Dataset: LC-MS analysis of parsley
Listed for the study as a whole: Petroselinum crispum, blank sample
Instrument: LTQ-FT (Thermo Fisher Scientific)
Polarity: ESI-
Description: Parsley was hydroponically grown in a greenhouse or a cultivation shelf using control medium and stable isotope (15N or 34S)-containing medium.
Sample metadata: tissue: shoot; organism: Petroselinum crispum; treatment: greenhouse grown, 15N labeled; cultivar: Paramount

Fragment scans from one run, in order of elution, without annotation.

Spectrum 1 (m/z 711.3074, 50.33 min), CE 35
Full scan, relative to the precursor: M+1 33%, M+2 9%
mass | Relative %
----- | -----
667.3357 | 100

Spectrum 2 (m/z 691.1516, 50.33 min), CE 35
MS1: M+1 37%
mass | Relative %
----- | -----
421.4083 | 6
515.2279 | 9
527.9247 | 5
562.9521 | 21
589.2987 | 11
590.3260 | 100
619.4647 | 7
629.3543 | 6
646.3492 | 16
647.3301 | 43
648.5222 | 8
672.2562 | 21

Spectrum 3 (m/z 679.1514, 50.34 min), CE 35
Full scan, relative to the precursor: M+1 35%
mass | Relative %
----- | -----
461.0330 | 30
502.5128 | 11
503.2725 | 38
517.3835 | 12
521.0905 | 12
616.8989 | 14
618.2413 | 34
619.2648 | 100
634.8979 | 51
637.2695 | 23
642.1219 | 17
647.3538 | 66
660.3061 | 30
661.3638 | 39

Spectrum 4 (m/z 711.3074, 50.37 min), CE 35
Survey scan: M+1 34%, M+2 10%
mass | Relative %
----- | -----
650.3677 | 5
667.3067 | 100
679.1511 | 5

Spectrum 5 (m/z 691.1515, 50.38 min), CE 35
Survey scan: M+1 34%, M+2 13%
mass | Relative %
----- | -----
335.3129 | 8
493.1501 | 20
515.3533 | 27
518.0459 | 11
528.6025 | 9
545.0514 | 9
563.2047 | 49
589.1519 | 16
590.3333 | 100
609.3119 | 9
631.3721 | 34
647.1846 | 60
648.2402 | 28
672.9409 | 30

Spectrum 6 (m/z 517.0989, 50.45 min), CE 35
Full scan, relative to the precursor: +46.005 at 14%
mass | Relative %
----- | -----
269.1890 | 58
275.2308 | 14
291.0829 | 10
337.3851 | 32
354.1033 | 12
381.3143 | 39
424.2340 | 12
427.1794 | 24
431.0353 | 19
457.0931 | 35
471.3627 | 21
472.5300 | 21
473.5611 | 49
499.3880 | 100

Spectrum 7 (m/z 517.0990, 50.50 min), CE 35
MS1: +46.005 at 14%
mass | Relative %
----- | -----
225.0544 | 5
269.1290 | 100
295.1791 | 5
330.2452 | 6
339.3486 | 5
355.3420 | 11
409.2925 | 6
431.2032 | 8
457.0214 | 12
472.8813 | 8
473.5059 | 10
475.2544 | 11
499.4780 | 11
502.4182 | 9

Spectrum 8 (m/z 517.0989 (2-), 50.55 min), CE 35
mass | Relative %
----- | -----
171.1478 | 10
269.1313 | 100
337.3453 | 14
381.2004 | 23
384.8787 | 11
419.2880 | 17
431.1600 | 29
457.3278 | 13
469.1498 | 7
473.1168 | 27
475.1830 | 30
498.3467 | 14
499.2379 | 41
636.3192 | 9

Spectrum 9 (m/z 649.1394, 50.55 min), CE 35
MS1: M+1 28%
mass | Relative %
----- | -----
473.2968 | 6
587.1889 | 7
588.4681 | 26
589.2963 | 65
605.2374 | 14
606.2220 | 23
607.2137 | 100

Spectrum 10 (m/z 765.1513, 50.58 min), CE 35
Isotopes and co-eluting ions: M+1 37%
mass | Relative %
----- | -----
617.0541 | 11
677.1346 | 100

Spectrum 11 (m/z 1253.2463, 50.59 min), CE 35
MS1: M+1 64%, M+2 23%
mass | Relative %
----- | -----
672.1129 | 71
1045.2773 | 56
1190.2200 | 100
1234.2949 | 36

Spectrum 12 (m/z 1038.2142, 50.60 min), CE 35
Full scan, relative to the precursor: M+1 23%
mass | Relative %
----- | -----
447.3595 | 4
473.1666 | 69
474.2072 | 93
475.1852 | 100
476.0730 | 43
606.3679 | 5
831.8553 | 8
854.4200 | 4
861.7573 | 7
863.4608 | 5
976.0239 | 4
993.5662 | 16
994.2795 | 7

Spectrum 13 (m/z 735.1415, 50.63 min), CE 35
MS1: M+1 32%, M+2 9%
mass | Relative %
----- | -----
409.3983 | 44
531.3527 | 35
535.2327 | 26
559.7779 | 33
563.0786 | 17
567.1517 | 31
649.0688 | 67
675.3674 | 100
687.6136 | 26
690.4834 | 81
693.8118 | 41
704.8382 | 24
708.6203 | 40

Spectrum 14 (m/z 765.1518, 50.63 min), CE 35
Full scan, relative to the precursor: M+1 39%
mass | Relative %
----- | -----
547.2929 | 6
564.5460 | 6
617.0785 | 18
677.1474 | 100
704.6385 | 19
747.2752 | 4

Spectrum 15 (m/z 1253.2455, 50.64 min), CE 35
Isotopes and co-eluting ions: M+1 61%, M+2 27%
mass | Relative %
----- | -----
449.1640 | 41
587.2105 | 71
665.4296 | 64
672.1962 | 22
907.5039 | 37
915.2546 | 57
1008.6282 | 26
1076.0297 | 17
1077.9039 | 89
1085.3080 | 41
1146.7225 | 33
1208.4150 | 56
1216.6699 | 22
1235.3928 | 100

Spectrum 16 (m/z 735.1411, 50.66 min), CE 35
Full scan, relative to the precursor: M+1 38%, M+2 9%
mass | Relative %
----- | -----
515.3717 | 33
526.1002 | 33
559.4438 | 59
563.4147 | 41
647.5001 | 17
649.1798 | 25
653.1263 | 22
657.3246 | 17
675.1274 | 100
687.3581 | 27
703.5688 | 26
704.4168 | 20
705.6360 | 19
716.4656 | 85

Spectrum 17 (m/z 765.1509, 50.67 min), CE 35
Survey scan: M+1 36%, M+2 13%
mass | Relative %
----- | -----
617.2351 | 16
635.2232 | 5
676.9877 | 100

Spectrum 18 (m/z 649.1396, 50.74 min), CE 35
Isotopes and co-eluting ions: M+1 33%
mass | Relative %
----- | -----
472.2751 | 10
487.5735 | 4
587.1198 | 11
588.2886 | 40
589.3108 | 100
605.2563 | 14
606.4638 | 52
607.3301 | 89
630.8233 | 6
631.5848 | 8

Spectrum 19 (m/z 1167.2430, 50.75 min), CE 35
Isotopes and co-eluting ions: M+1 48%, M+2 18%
mass | Relative %
----- | -----
416.8992 | 12
577.4138 | 21
605.1519 | 100
775.5539 | 42
937.2802 | 15
989.7214 | 22
1057.6213 | 13
1105.5735 | 16
1148.9551 | 9

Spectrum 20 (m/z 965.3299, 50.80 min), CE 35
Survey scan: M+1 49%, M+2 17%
mass | Relative %
----- | -----
416.9366 | 64
473.3191 | 65
517.2080 | 54
545.4333 | 62
587.3763 | 60
589.4966 | 50
671.1921 | 77
740.5782 | 66
847.4323 | 79
859.0012 | 54
879.4783 | 76
893.5063 | 79
921.2585 | 61
947.2896 | 100

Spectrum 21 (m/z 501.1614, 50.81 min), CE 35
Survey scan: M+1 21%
mass | Relative %
----- | -----
399.1638 | 100
417.2494 | 6

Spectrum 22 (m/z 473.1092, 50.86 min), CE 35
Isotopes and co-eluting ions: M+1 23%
mass | Relative %
----- | -----
268.0853 | 37
269.0711 | 100
311.1638 | 6
413.1817 | 11

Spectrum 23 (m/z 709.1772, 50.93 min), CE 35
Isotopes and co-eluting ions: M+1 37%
mass | Relative %
----- | -----
545.1755 | 100
563.2653 | 12

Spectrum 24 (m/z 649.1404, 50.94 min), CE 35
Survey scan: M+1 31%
mass | Relative %
----- | -----
473.3246 | 89
474.4308 | 57
544.3793 | 23
545.0070 | 27
576.2827 | 30
587.5248 | 31
588.4250 | 22
590.3278 | 68
605.1923 | 70
606.2513 | 65
607.2275 | 55
608.2907 | 57
631.4534 | 73
632.1829 | 100

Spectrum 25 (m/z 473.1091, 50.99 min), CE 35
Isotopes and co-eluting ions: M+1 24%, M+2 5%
mass | Relative %
----- | -----
268.0663 | 38
269.1128 | 100
311.0984 | 7
413.1600 | 39

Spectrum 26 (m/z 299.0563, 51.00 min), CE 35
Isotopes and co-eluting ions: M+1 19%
mass | Relative %
----- | -----
284.0490 | 100

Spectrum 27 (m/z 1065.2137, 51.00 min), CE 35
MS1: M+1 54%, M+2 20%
mass | Relative %
----- | -----
605.4409 | 17
615.3526 | 31
617.2534 | 17
753.2811 | 16
771.6917 | 47
841.7826 | 18
864.8080 | 15
889.3766 | 74
960.3757 | 23
1003.4333 | 20
1013.0062 | 23
1033.4175 | 23
1046.6049 | 31
1047.6248 | 100

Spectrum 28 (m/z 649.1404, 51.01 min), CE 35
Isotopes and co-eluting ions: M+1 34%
mass | Relative %
----- | -----
473.2564 | 100
474.3586 | 36
487.4094 | 11
491.4816 | 15
587.7571 | 26
588.8201 | 13
590.0378 | 25
600.3182 | 11
605.0873 | 14
606.1364 | 25
608.3099 | 45
618.1249 | 22
631.3647 | 38
632.2490 | 49

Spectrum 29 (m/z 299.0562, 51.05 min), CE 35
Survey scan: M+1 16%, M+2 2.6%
mass | Relative %
----- | -----
284.0207 | 100

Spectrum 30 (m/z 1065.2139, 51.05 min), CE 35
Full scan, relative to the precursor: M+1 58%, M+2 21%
mass | Relative %
----- | -----
560.3672 | 29
591.3716 | 16
595.2703 | 38
607.3195 | 56
613.4678 | 30
623.8887 | 15
713.2158 | 44
748.1343 | 23
771.2507 | 12
879.1282 | 15
889.2639 | 100
903.3831 | 13
986.9719 | 69
1047.4087 | 63

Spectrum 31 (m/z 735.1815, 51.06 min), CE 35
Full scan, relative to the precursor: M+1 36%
mass | Relative %
----- | -----
284.9371 | 4
559.2158 | 29
561.1295 | 4
563.2636 | 4
579.2546 | 5
587.3837 | 5
630.5067 | 4
645.3230 | 5
647.2315 | 17
673.0710 | 31
673.8903 | 5
691.1072 | 100
699.2899 | 5
717.3000 | 39

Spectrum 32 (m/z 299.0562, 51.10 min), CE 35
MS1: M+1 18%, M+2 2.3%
mass | Relative %
----- | -----
284.0763 | 100

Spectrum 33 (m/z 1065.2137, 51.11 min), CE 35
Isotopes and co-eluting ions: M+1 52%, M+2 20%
mass | Relative %
----- | -----
445.0586 | 16
457.2005 | 15
473.2766 | 100
503.4343 | 30
591.0576 | 43
753.4446 | 33
771.2064 | 25
889.2804 | 72
947.9840 | 35
1003.2146 | 20
1025.3749 | 15
1042.6438 | 50
1046.5609 | 43
1047.4877 | 46

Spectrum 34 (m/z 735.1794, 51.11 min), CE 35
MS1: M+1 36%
mass | Relative %
----- | -----
539.3840 | 9
545.2045 | 11
557.4811 | 8
558.4694 | 10
559.3544 | 27
615.3636 | 16
647.4012 | 8
659.6857 | 9
673.1094 | 11
691.1089 | 47
701.3963 | 9
705.3558 | 11
712.8427 | 9
717.3640 | 100

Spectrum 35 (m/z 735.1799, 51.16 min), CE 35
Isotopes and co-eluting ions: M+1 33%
mass | Relative %
----- | -----
285.0999 | 4
541.3041 | 5
559.4136 | 18
563.2913 | 5
615.1766 | 4
645.1954 | 6
649.2488 | 4
673.3835 | 5
675.2581 | 8
690.9402 | 4
701.4322 | 6
717.4758 | 100
719.4946 | 6

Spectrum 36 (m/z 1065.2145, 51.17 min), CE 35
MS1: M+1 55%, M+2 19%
mass | Relative %
----- | -----
456.2016 | 23
473.0009 | 92
474.2711 | 74
677.4659 | 22
706.2368 | 21
756.1491 | 65
854.3805 | 37
890.2340 | 72
944.0015 | 34
1021.0295 | 39
1021.8418 | 42
1033.3379 | 22
1047.3286 | 100
1048.5801 | 35

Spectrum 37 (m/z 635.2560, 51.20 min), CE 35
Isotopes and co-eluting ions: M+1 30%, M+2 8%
mass | Relative %
----- | -----
299.1644 | 8
491.2410 | 100
533.2715 | 54
573.3492 | 11

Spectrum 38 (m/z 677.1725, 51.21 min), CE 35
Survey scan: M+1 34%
mass | Relative %
----- | -----
617.2343 | 5
633.1956 | 100

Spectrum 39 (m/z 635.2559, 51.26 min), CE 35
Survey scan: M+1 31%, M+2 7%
mass | Relative %
----- | -----
299.1091 | 12
491.3221 | 100
533.2344 | 57
573.2446 | 13

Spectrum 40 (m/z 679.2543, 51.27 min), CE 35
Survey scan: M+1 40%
mass | Relative %
----- | -----
602.4740 | 9
603.3253 | 55
634.2228 | 17
635.1981 | 10
646.3859 | 19
647.2578 | 100

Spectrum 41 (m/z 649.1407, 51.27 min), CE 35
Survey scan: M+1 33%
mass | Relative %
----- | -----
472.3898 | 76
473.3207 | 96
573.4039 | 35
587.2529 | 42
588.2702 | 67
589.1967 | 100
604.1794 | 72
605.3636 | 80
606.2856 | 64
607.1413 | 79
617.0087 | 50
621.2261 | 51
630.6556 | 93
631.3538 | 97

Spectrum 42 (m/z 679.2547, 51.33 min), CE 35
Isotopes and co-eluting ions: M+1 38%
mass | Relative %
----- | -----
602.4839 | 9
603.3175 | 52
634.3511 | 15
635.2419 | 13
646.2567 | 15
647.2485 | 100

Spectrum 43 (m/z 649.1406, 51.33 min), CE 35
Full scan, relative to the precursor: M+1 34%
mass | Relative %
----- | -----
472.3782 | 64
473.3994 | 93
587.2497 | 25
588.1910 | 73
589.1900 | 88
604.3614 | 57
605.2592 | 70
606.2462 | 78
607.2426 | 97
616.2768 | 20
617.2260 | 39
621.2802 | 26
630.4066 | 29
631.3577 | 100

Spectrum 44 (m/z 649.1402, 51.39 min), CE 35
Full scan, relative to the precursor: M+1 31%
mass | Relative %
----- | -----
471.4991 | 57
472.3527 | 95
473.3635 | 78
517.1978 | 14
587.3364 | 31
588.2753 | 89
589.2054 | 100
604.1315 | 26
605.2811 | 40
606.1710 | 78
607.1688 | 89
617.2168 | 23
630.3364 | 31
631.3444 | 95

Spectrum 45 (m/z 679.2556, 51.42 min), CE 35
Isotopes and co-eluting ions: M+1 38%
mass | Relative %
----- | -----
602.4319 | 9
603.3488 | 59
634.2032 | 18
635.1720 | 20
646.4500 | 22
647.2204 | 100

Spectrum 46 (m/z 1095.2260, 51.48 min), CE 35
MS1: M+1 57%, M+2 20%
mass | Relative %
----- | -----
357.0694 | 15
505.5335 | 10
531.2994 | 74
546.7628 | 8
563.5590 | 8
587.3276 | 22
593.5817 | 16
605.2374 | 25
618.3519 | 11
901.0767 | 11
919.5417 | 100
957.4348 | 24
1051.4573 | 29
1053.4377 | 50

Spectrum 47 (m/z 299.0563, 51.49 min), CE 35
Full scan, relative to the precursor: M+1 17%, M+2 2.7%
mass | Relative %
----- | -----
284.0230 | 100

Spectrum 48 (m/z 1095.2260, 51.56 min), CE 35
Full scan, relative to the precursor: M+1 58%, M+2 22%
mass | Relative %
----- | -----
600.3833 | 8
815.1705 | 4
889.5251 | 19
919.4286 | 100
1007.7533 | 5
1033.4518 | 4
1034.9457 | 5
1051.5409 | 44
1053.2761 | 5
1077.3022 | 37

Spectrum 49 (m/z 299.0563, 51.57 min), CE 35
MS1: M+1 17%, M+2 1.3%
mass | Relative %
----- | -----
284.0710 | 100

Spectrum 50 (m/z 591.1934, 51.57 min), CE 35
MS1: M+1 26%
mass | Relative %
----- | -----
275.0130 | 5
397.2835 | 11
415.2504 | 85
423.2604 | 9
427.0709 | 11
441.2474 | 100
445.2625 | 98
467.3453 | 8
529.3963 | 10
530.8520 | 7
531.5126 | 7
547.3076 | 18
549.2740 | 7
573.2966 | 42

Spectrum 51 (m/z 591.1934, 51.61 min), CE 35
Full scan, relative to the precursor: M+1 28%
mass | Relative %
----- | -----
415.2970 | 100
423.4146 | 10
427.2442 | 10
440.7412 | 19
441.3647 | 54
445.2566 | 80
467.2993 | 15
471.2305 | 6
503.4967 | 6
529.2842 | 7
531.3755 | 17
547.1724 | 17
561.5427 | 5
573.3232 | 42

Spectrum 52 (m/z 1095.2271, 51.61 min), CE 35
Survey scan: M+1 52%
mass | Relative %
----- | -----
423.0239 | 5
489.5840 | 6
697.3574 | 4
891.5958 | 4
918.3976 | 12
919.4955 | 100
1051.2771 | 15
1076.8831 | 7

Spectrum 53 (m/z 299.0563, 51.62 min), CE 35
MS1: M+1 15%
mass | Relative %
----- | -----
284.0368 | 100

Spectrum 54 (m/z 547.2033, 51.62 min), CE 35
mass | Relative %
----- | -----
199.1646 | 16
241.1714 | 17
253.0970 | 45
263.1752 | 4
295.1049 | 7
299.1663 | 70
325.1284 | 10
385.0423 | 6
487.0740 | 7
502.9633 | 100

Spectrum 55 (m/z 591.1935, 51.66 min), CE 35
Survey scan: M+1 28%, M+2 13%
mass | Relative %
----- | -----
379.2270 | 6
415.2798 | 92
423.2439 | 8
427.0430 | 15
441.3350 | 48
445.3307 | 100
467.2931 | 8
474.3693 | 5
485.1454 | 7
529.3615 | 15
531.1241 | 12
547.0725 | 17
573.1963 | 33

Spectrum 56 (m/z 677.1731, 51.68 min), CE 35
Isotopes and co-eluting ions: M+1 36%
mass | Relative %
----- | -----
633.1599 | 100

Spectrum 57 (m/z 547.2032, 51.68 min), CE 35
mass | Relative %
----- | -----
199.0707 | 36
241.0327 | 45
253.1375 | 66
263.0726 | 12
269.1561 | 26
299.1088 | 89
325.1707 | 22
385.1386 | 13
415.2927 | 7
427.1513 | 9
487.2419 | 11
502.5183 | 21
503.1401 | 100
505.2583 | 7

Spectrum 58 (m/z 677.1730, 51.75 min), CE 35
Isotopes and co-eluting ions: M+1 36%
mass | Relative %
----- | -----
633.2241 | 100

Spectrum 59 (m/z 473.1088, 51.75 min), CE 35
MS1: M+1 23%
mass | Relative %
----- | -----
268.1073 | 16
269.0765 | 100
413.1707 | 16

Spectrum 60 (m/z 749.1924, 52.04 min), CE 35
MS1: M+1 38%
mass | Relative %
----- | -----
587.0900 | 4
647.0804 | 13
661.2415 | 24
687.2166 | 12
703.0809 | 5
705.0713 | 100
731.2998 | 10
